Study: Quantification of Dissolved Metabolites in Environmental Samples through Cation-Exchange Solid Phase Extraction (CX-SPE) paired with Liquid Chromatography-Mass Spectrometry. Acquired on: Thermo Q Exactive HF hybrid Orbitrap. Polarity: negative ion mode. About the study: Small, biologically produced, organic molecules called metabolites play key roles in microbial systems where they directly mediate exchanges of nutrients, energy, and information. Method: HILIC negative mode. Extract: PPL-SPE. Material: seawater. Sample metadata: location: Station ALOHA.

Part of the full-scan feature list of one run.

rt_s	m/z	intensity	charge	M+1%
15	175.062	3.4e5	1	11
15	186.078	3.3e5	-	-
15	162.067	3.2e5	-	-
15	144.056	2.8e5	-	-
16	106.040	1.1e7	1	5
16	65.013	1.8e6	-	-
16	91.029	1.6e6	1	5
16	82.040	1.4e6	-	-
16	92.024	9.9e5	1	5
16	82.029	5.8e5	-	-
16	110.035	5.0e5	-	-
16	147.067	4.1e5	-	-
16	107.024	3.2e5	-	-
16	108.056	2.9e5	-	-
28	61.987	2.6e6	-	-
29	114.935	3.5e5	-	-
30	336.328	3.3e5	-	-
37	213.078	8.7e6	1	3
37	156.012	7.2e6	1	6
37	214.071	3.6e6	-	-
37	80.964	7.6e5	-	-
37	210.059	4.1e5	1	16
40	109.040	2.0e6	1	5
40	68.013	8.3e5	-	-
40	81.045	7.2e5	-	-
40	61.017	3.3e5	-	-
40	111.055	3.1e5	-	-
40	138.067	3.0e5	-	-
40	61.987	3.0e6	-	-
41	61.001	4.7e5	-	-
45	148.051	5.9e5	-	-
45	123.055	4.8e5	-	-
45	90.009	3.3e5	-	-
46	120.056	9.8e5	-	-
46	121.051	7.8e5	1	7
46	130.040	7.4e5	-	-
46	105.045	6.9e5	-	-
46	124.051	5.0e5	-	-
46	134.035	4.9e5	-	-
46	61.001	3.7e5	-	-
46	89.013	2.9e5	-	-
53	96.976	3.6e5	-	-
53	61.017	3.2e5	-	-
58	136.051	5.2e5	-	-
58	122.035	4.1e5	-	-
60	237.125	5.0e5	-	-
76	61.987	2.5e6	-	-
80	114.935	3.6e5	-	-
81	163.062	5.6e5	-	-
81	66.009	4.8e5	-	-
81	147.067	4.8e5	-	-
81	122.035	4.7e5	-	-
81	96.976	3.9e5	-	-
81	96.056	3.1e5	-	-
81	93.008	2.9e5	-	-
82	82.040	1.2e6	-	-
82	138.066	2.8e5	-	-
87	199.170	3.8e5	1	14
87	114.935	3.4e5	-	-
90	171.139	3.9e5	1	14
92	157.123	1.4e6	1	10
96	306.881	1.9e6	1	9
96	304.882	1.0e6	1	8
96	80.916	7.6e5	-	-
96	78.918	5.5e5	-	-
97	143.107	8.8e5	1	10
97	278.989	6.8e5	-	-
98	226.971	9.4e5	1	8
98	96.976	4.1e5	-	-
99	276.937	4.1e5	-	-
99	61.001	3.3e5	-	-
101	185.118	6.2e5	1	11
101	165.040	4.5e5	-	-
103	278.849	8.0e5	1	6
103	276.851	3.7e5	-	-
103	223.061	3.2e5	-	-
104	129.091	3.8e5	-	-
106	145.086	3.2e5	-	-
110	61.987	2.3e6	-	-
110	185.027	1.9e6	1	8
110	149.060	8.0e5	1	8
111	171.102	1.0e6	1	10
111	179.071	6.5e5	-	-
111	95.979	6.1e5	-	-
111	207.012	4.9e5	-	-
114	178.930	2.8e5	-	-
115	130.040	5.9e5	-	-
115	90.009	2.9e5	-	-
116	224.878	3.5e5	-	-
116	268.828	3.4e5	-	-
116	130.953	3.1e5	-	-
117	198.940	1.3e6	-	-
117	200.938	1.1e6	-	-
117	183.102	4.3e5	-	-
117	115.076	2.2e6	1	7
117	199.007	1.5e6	1	8
117	199.097	5.2e5	1	13
119	148.070	3.9e5	-	-
120	180.033	5.2e5	-	-
120	149.076	4.8e5	1	10
122	138.019	5.8e5	-	-
122	171.012	3.4e5	-	-
122	174.902	2.8e5	-	-
124	487.307	9.8e5	1	28
124	514.325	5.0e5	1	30
125	451.330	1.1e6	1	28
125	181.087	5.3e5	1	10
125	383.193	2.9e5	-	-
126	157.086	5.5e5	-	-
126	173.118	3.5e5	-	-
127	114.935	3.9e5	-	-
127	61.001	3.5e5	-	-
128	96.976	4.7e5	-	-
128	187.061	2.8e5	-	-
130	169.086	4.0e5	-	-
131	274.871	3.4e5	-	-
132	61.987	2.0e6	-	-
132	185.082	8.5e5	1	7
132	339.167	4.0e5	-	-
133	225.161	8.3e6	1	12
133	91.021	2.0e6	-	-
134	137.076	1.9e6	1	8
134	101.060	1.1e6	-	-
134	171.066	7.8e5	-	-
134	136.070	7.0e5	-	-
134	311.114	4.3e5	-	-
134	199.061	4.0e5	-	-
134	323.114	3.7e5	-	-
134	167.087	3.7e5	-	-
134	241.109	3.1e5	-	-
134	337.130	3.1e5	-	-
134	215.056	2.9e5	-	-
134	295.119	2.9e5	-	-
134	367.141	2.9e5	-	-
134	227.056	2.9e5	-	-
134	339.109	2.8e5	-	-
134	241.072	2.8e5	-	-
135	126.904	5.9e6	-	-
135	121.029	2.0e6	1	8
135	243.088	6.4e5	-	-
135	159.102	5.7e5	-	-
135	295.140	5.4e5	-	-
135	157.051	5.0e5	-	-
135	227.093	4.2e5	-	-
135	143.071	3.9e5	-	-
135	271.167	3.7e5	-	-
135	177.077	3.6e5	-	-
135	325.130	3.5e5	1	32
135	225.077	3.4e5	-	-
135	215.092	3.3e5	-	-
135	269.104	3.2e5	-	-
135	297.099	3.1e5	-	-
135	309.135	3.1e5	-	-
135	255.088	3.0e5	-	-
135	285.099	3.0e5	-	-
135	113.023	2.9e5	-	-
135	257.104	2.8e5	-	-
136	251.114	6.0e5	-	-
136	186.113	5.4e5	-	-
136	312.171	3.4e5	-	-
136	129.055	2.9e5	-	-
137	85.028	3.8e5	-	-
139	87.044	4.9e5	-	-
141	169.098	5.3e5	1	10
143	61.987	2.5e6	-	-
143	139.006	3.7e5	-	-
144	229.072	4.7e5	1	10
145	236.906	2.8e5	-	-
146	96.976	4.9e5	-	-
150	61.987	2.4e6	-	-
150	139.006	3.8e5	-	-
152	122.035	3.1e5	-	-
155	114.935	2.7e5	-	-
165	122.035	3.5e5	-	-
170	337.907	5.7e5	-	-
170	132.867	4.5e5	-	-
170	134.864	2.9e5	-	-
171	114.935	2.9e6	1	2
171	123.901	3.4e5	-	-
183	82.040	9.9e5	-	-
183	110.035	3.6e5	-	-
184	106.040	1.2e7	1	5
184	107.035	1.8e6	-	-
184	65.013	1.4e6	1	3
184	132.056	1.1e6	1	8
184	92.024	8.6e5	1	5
184	120.056	7.9e5	1	8
184	121.051	7.3e5	1	7
184	68.013	7.1e5	-	-
184	145.051	6.8e5	1	9
184	130.040	6.4e5	-	-
184	136.051	5.6e5	-	-
184	133.051	5.5e5	-	-
184	131.035	5.4e5	-	-
184	134.035	4.9e5	-	-
184	148.051	4.8e5	1	11
184	157.051	4.8e5	1	7
184	118.040	4.7e5	-	-
184	147.067	4.4e5	-	-
184	122.035	4.0e5	-	-
184	150.067	3.9e5	-	-
184	66.009	3.9e5	-	-
184	159.067	3.8e5	-	-
184	124.051	3.7e5	-	-
184	95.024	3.7e5	-	-
184	175.062	3.6e5	-	-
184	186.078	3.5e5	-	-
184	177.078	3.1e5	-	-
184	107.024	3.0e5	-	-
184	96.056	2.9e5	-	-
185	90.009	3.2e5	-	-
188	129.060	7.1e6	1	5
190	93.008	3.5e5	-	-
193	122.035	2.9e5	-	-
196	114.935	5.6e5	-	-
208	137.035	4.2e5	-	-
215	169.069	4.0e5	-	-
225	110.975	2.0e6	-	-
229	107.035	1.9e6	-	-
229	132.056	1.1e6	1	8
229	120.056	8.3e5	-	-
229	96.976	7.4e5	-	-
229	121.051	7.1e5	-	-
229	130.040	6.4e5	-	-
229	131.036	5.2e5	-	-
229	118.040	5.1e5	-	-
229	133.051	4.8e5	-	-
229	136.051	4.2e5	-	-
229	163.062	4.1e5	-	-
229	147.067	3.5e5	-	-
229	159.067	3.3e5	-	-
238	114.935	3.9e5	-	-
239	66.009	3.5e5	-	-
241	61.987	2.4e6	-	-
241	61.001	3.6e5	-	-
244	114.019	2.4e6	-	-
245	115.026	4.1e6	1	4
249	114.935	4.4e5	-	-
250	122.035	3.0e5	-	-
253	90.009	3.0e5	-	-
262	61.001	3.3e5	-	-
263	90.009	3.2e5	-	-
268	121.051	7.2e5	1	5
268	105.045	7.0e5	-	-
268	136.051	5.4e5	-	-
268	122.035	3.9e5	-	-
269	114.935	4.4e5	-	-
271	65.013	1.3e6	-	-
271	66.009	3.7e5	-	-
275	81.045	5.6e5	-	-
275	61.001	4.4e5	-	-
282	114.935	4.1e5	-	-
285	188.905	4.9e5	-	-
286	126.904	3.6e7	-	-
286	205.160	4.5e5	-	-
287	283.265	1.6e6	-	-
287	316.740	7.8e5	-	-
287	135.944	4.3e5	-	-
287	318.738	3.6e5	-	-
289	61.987	6.2e6	-	-
292	96.976	8.1e5	-	-
298	179.087	3.4e6	1	6
299	180.094	5.1e5	1	14
313	61.987	2.3e6	-	-
316	96.976	7.9e5	-	-
320	92.024	8.8e5	1	4
320	107.043	7.0e5	-	-
320	114.935	4.1e5	-	-
320	90.009	3.2e5	-	-
320	96.056	2.9e5	-	-
330	61.987	2.3e6	-	-
336	106.040	1.0e7	-	-
336	107.035	1.6e6	1	5
336	132.056	1.2e6	1	7
336	120.056	7.8e5	1	8
336	145.051	6.8e5	1	8
336	121.051	6.1e5	-	-
336	130.040	5.4e5	1	10
336	133.051	5.1e5	1	10
336	105.045	4.9e5	-	-
336	131.035	4.9e5	-	-
336	163.062	4.6e5	-	-
336	171.067	4.6e5	-	-
336	118.040	4.4e5	-	-
336	136.051	4.2e5	1	8
336	148.051	4.2e5	-	-
336	122.035	3.5e5	-	-
336	147.067	3.4e5	1	13
336	159.067	3.2e5	-	-
336	186.078	3.1e5	1	13
336	90.009	2.9e5	-	-
339	61.001	3.8e5	-	-
341	284.268	3.1e5	-	-
346	89.023	6.5e5	-	-
356	90.009	2.8e5	-	-
379	65.013	1.1e6	-	-
379	92.024	8.3e5	-	-
379	68.013	5.9e5	-	-
381	106.040	1.2e7	1	5
381	107.035	6.3e6	1	4
381	109.040	3.1e6	1	5
381	132.056	2.9e6	1	6
381	82.040	2.8e6	-	-
381	61.987	2.7e6	-	-
381	121.051	2.6e6	1	5
381	91.029	2.0e6	1	5
381	145.051	1.9e6	1	6
381	120.056	1.4e6	1	6
381	131.036	1.2e6	-	-
381	171.067	1.1e6	1	9
381	133.051	1.1e6	-	-
381	148.051	1.1e6	-	-
381	66.009	1.1e6	-	-
381	157.051	1.0e6	-	-
381	118.040	1.0e6	-	-
381	134.035	9.8e5	-	-
381	130.040	9.8e5	1	6
381	163.062	9.5e5	1	5
381	81.045	9.2e5	-	-
381	159.067	9.1e5	1	7
381	147.067	8.6e5	1	8
381	136.051	8.1e5	-	-
381	105.045	7.8e5	-	-
381	150.067	7.3e5	-	-
381	124.051	7.3e5	-	-
381	122.035	7.1e5	-	-
381	173.083	6.9e5	-	-
381	90.009	6.7e5	-	-
381	135.067	6.6e5	-	-
381	175.062	6.5e5	-	-
381	146.072	5.6e5	-	-
381	95.024	5.3e5	-	-
381	186.078	5.2e5	-	-
381	200.094	5.0e5	-	-
381	108.056	4.9e5	-	-
381	162.067	4.8e5	-	-
381	144.056	4.6e5	-	-
381	134.072	4.6e5	-	-
381	177.078	4.6e5	-	-
381	112.040	4.5e5	-	-
381	108.019	4.5e5	-	-
381	225.090	4.4e5	-	-
381	189.078	4.4e5	-	-
381	160.062	4.2e5	-	-
381	202.073	4.1e5	-	-
381	138.067	4.1e5	-	-
381	179.057	4.0e5	-	-
381	172.062	3.9e5	-	-
381	198.078	3.9e5	-	-
381	104.024	3.2e5	-	-
381	184.062	3.1e5	-	-
381	149.046	3.1e5	-	-
381	119.024	3.1e5	-	-
381	111.055	3.0e5	-	-
381	187.062	3.0e5	-	-
381	311.169	2.9e5	-	-
381	133.040	2.8e5	-	-
381	216.089	2.8e5	-	-
381	201.078	2.8e5	-	-
382	255.233	2.3e6	-	-
389	61.017	2.8e5	-	-
392	87.044	3.4e5	-	-
396	61.001	3.3e5	-	-
402	61.987	2.4e6	-	-
404	65.013	8.2e5	1	5
411	130.087	4.8e5	-	-
411	122.035	2.7e5	-	-
412	256.237	4.2e5	-	-
414	377.143	3.4e5	-	-
414	77.969	3.0e5	-	-
415	95.979	1.4e6	-	-
415	96.976	8.7e5	-	-
415	139.006	5.3e5	-	-
416	76.969	4.4e6	-	-
416	61.987	2.7e6	-	-
416	78.966	3.0e5	-	-
417	61.001	4.9e5	-	-
418	128.034	8.9e5	1	6
421	61.017	2.8e5	-	-
430	166.054	2.0e7	1	6
430	82.040	1.0e6	-	-
430	122.035	3.8e5	-	-
430	175.062	3.6e5	-	-
430	135.067	3.3e5	-	-
430	66.009	3.0e5	-	-
434	105.045	4.2e5	-	-
448	132.056	1.9e6	1	6
448	121.051	1.5e6	-	-
448	145.051	1.0e6	-	-
448	171.067	7.8e5	-	-
448	133.051	6.5e5	-	-
448	131.036	6.0e5	-	-
448	118.040	5.9e5	-	-
448	157.051	5.7e5	-	-
448	159.067	5.3e5	-	-
448	147.067	5.1e5	-	-
448	66.009	5.0e5	-	-
448	122.035	4.8e5	-	-
448	175.062	4.7e5	-	-
448	135.067	4.7e5	-	-
